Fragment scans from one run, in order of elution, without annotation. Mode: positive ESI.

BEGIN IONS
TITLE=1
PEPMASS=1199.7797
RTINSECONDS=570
219.170 1
222.880 1
586.476 1
786.350 1
1197.608 2
1197.792 5
1199.779 100
END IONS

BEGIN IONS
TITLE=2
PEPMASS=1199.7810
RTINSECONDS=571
222.815 2
300.896 2
563.217 2
676.343 2
1197.767 3
1199.773 100
END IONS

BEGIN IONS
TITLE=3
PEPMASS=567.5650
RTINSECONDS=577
142.935 3
158.964 6
164.920 15
226.947 9
252.271 3
264.266 6
266.292 2
284.291 3
370.345 2
549.541 2
564.557 7
565.359 2
565.549 10
567.567 100
END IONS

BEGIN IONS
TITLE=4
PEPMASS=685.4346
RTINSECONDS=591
685.435 100
END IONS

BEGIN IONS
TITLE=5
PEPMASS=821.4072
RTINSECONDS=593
146.982 3
157.087 3
321.140 2
421.231 8
588.494 3
685.433 100
686.298 3
686.432 41
687.328 2
687.445 10
726.438 2
END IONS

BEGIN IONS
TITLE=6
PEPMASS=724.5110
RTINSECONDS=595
588.532 19
589.536 7
685.434 100
686.439 34
687.444 6
END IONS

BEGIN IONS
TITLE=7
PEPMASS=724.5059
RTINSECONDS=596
588.530 50
589.534 19
590.540 4
685.239 2
685.434 100
686.438 34
687.437 4
END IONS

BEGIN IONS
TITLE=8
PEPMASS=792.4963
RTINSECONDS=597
158.922 4
158.964 100
184.074 3
226.893 3
226.951 60
227.957 3
495.259 3
542.477 4
551.341 3
588.532 56
589.523 21
590.498 3
590.538 3
666.488 4
END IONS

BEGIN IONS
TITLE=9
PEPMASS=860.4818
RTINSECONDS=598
158.963 39
198.128 4
226.950 100
227.954 4
294.936 7
588.449 2
588.533 15
589.486 2
589.536 7
END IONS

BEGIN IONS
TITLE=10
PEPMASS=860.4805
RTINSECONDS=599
158.964 35
198.127 4
226.951 100
227.952 3
294.939 5
588.536 13
589.536 4
END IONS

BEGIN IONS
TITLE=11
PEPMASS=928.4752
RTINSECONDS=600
158.966 32
206.892 2
216.923 3
226.907 6
226.951 100
227.954 5
267.160 4
294.944 5
365.124 6
366.125 2
588.482 5
588.540 12
589.518 4
725.559 4
END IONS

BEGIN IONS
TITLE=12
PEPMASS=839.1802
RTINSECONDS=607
158.969 12
223.059 10
225.064 6
226.951 71
227.952 5
294.939 10
300.070 7
355.057 8
356.072 6
362.919 8
373.085 5
430.891 8
430.920 9
839.179 100
END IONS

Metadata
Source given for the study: animalia
MS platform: maXis
Preparation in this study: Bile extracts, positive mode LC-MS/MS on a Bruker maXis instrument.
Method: positive mode LC-MS/MS, maXis
Material: bile
Title: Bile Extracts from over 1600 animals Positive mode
